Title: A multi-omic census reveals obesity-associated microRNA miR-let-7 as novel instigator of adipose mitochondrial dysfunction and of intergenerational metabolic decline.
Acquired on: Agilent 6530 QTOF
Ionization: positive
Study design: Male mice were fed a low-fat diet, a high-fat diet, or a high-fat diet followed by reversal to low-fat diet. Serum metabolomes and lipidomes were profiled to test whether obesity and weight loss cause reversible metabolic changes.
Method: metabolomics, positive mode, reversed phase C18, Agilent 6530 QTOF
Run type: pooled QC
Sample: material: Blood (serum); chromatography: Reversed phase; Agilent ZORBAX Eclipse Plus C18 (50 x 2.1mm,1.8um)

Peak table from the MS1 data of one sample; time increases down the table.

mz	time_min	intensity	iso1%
146.0803	9.81	6.7e2	-
68.9410	9.81	5.6e2	-
121.9640	9.81	5.6e2	-
165.9806	9.81	4.4e2	-
73.9889	9.81	4.2e2	-
129.0150	9.82	1.8e3	-
529.4948	9.82	1.7e3	-
150.9876	9.82	1.5e3	-
197.9947	9.82	1.1e3	-
79.9421	9.82	1.1e3	-
199.0279	9.82	1.0e3	-
364.8015	9.82	6.9e2	-
217.8583	9.82	6.9e2	-
550.0135	9.82	5.6e2	-
257.9272	9.82	5.5e2	-
263.8764	9.84	9.2e2	-
127.9659	9.84	8.4e2	-
104.0039	9.84	8.4e2	-
115.9722	9.84	8.3e2	-
108.5035	9.84	7.7e2	-
694.1463	9.84	6.2e2	-
481.7207	9.84	5.7e2	-
225.9947	9.84	3.9e2	-
137.9655	9.85	1.6e3	-
153.9703	9.85	1.2e3	-
396.9035	9.85	6.8e2	-
178.9898	9.85	1.6e3	-
173.0241	9.85	8.3e2	-
291.8885	9.85	8.1e2	-
194.1237	9.85	7.7e2	-
208.9394	9.85	7.2e2	-
305.8911	9.85	5.4e2	-
437.7971	9.85	4.6e2	-
355.8776	9.86	9.6e2	-
193.9862	9.86	9.5e2	-
117.9649	9.86	8.5e2	-
138.9718	9.86	6.2e2	-
252.9714	9.86	6.1e2	-
113.4590	9.86	4.4e2	-
98.5156	9.86	3.8e2	-
716.1223	9.86	1.2e3	-
152.4808	9.86	9.9e2	-
160.9671	9.86	8.9e2	-
161.0526	9.86	6.3e2	-
226.1091	9.86	3.4e2	-
118.5246	9.86	3.1e2	-
259.8907	9.87	1.2e3	-
136.0603	9.87	9.2e2	-
303.8850	9.87	8.0e2	-
205.1434	9.87	5.3e2	-
79.9886	9.87	4.9e2	-
128.0714	9.87	4.0e2	-
117.9613	9.88	1.0e3	-
132.1039	9.88	7.9e2	-
72.9846	9.88	7.2e2	-
302.9009	9.88	6.8e2	-
85.9410	9.88	6.5e2	-
249.9441	9.88	6.4e2	-
145.1114	9.88	6.2e2	-
481.7297	9.88	5.0e2	-
189.9707	9.88	3.6e2	-
86.0962	9.88	2.7e2	-
133.9737	9.88	1.8e3	-
300.9103	9.88	7.0e2	-
275.9157	9.88	5.6e2	-
116.0707	9.88	5.2e2	-
366.8028	9.88	4.9e2	-
166.4724	9.88	4.7e2	-
147.1154	9.88	3.8e2	-
224.9923	9.89	8.0e2	-
235.0000	9.89	7.1e2	-
74.9878	9.89	4.7e2	-
239.1454	9.89	3.6e2	-
285.8984	9.89	1.5e3	-
144.0344	9.89	1.3e3	-
363.7961	9.89	1.2e3	-
123.0566	9.89	1.1e3	-
138.4784	9.89	6.7e2	-
110.5182	9.89	6.4e2	-
207.9857	9.89	6.1e2	-
254.8869	9.89	5.0e2	-
40.4948	9.89	4.3e2	-
408.7946	9.89	3.8e2	-
132.0016	9.90	1.3e3	-
457.2740	9.90	8.6e2	-
208.9440	9.90	8.4e2	-
417.8426	9.90	7.7e2	-
295.8833	9.90	7.7e2	-
220.9732	9.90	6.8e2	-
279.0117	9.90	4.2e2	-
286.8882	9.90	1.2e3	-
168.9198	9.90	1.0e3	-
158.1025	9.90	8.3e2	-
138.9758	9.90	8.2e2	-
284.8942	9.90	6.4e2	-
85.9440	9.90	6.1e2	-
259.8935	9.91	1.0e3	-
206.9245	9.91	7.9e2	-
90.6113	9.91	3.7e2	-
127.9707	9.91	7.6e2	-
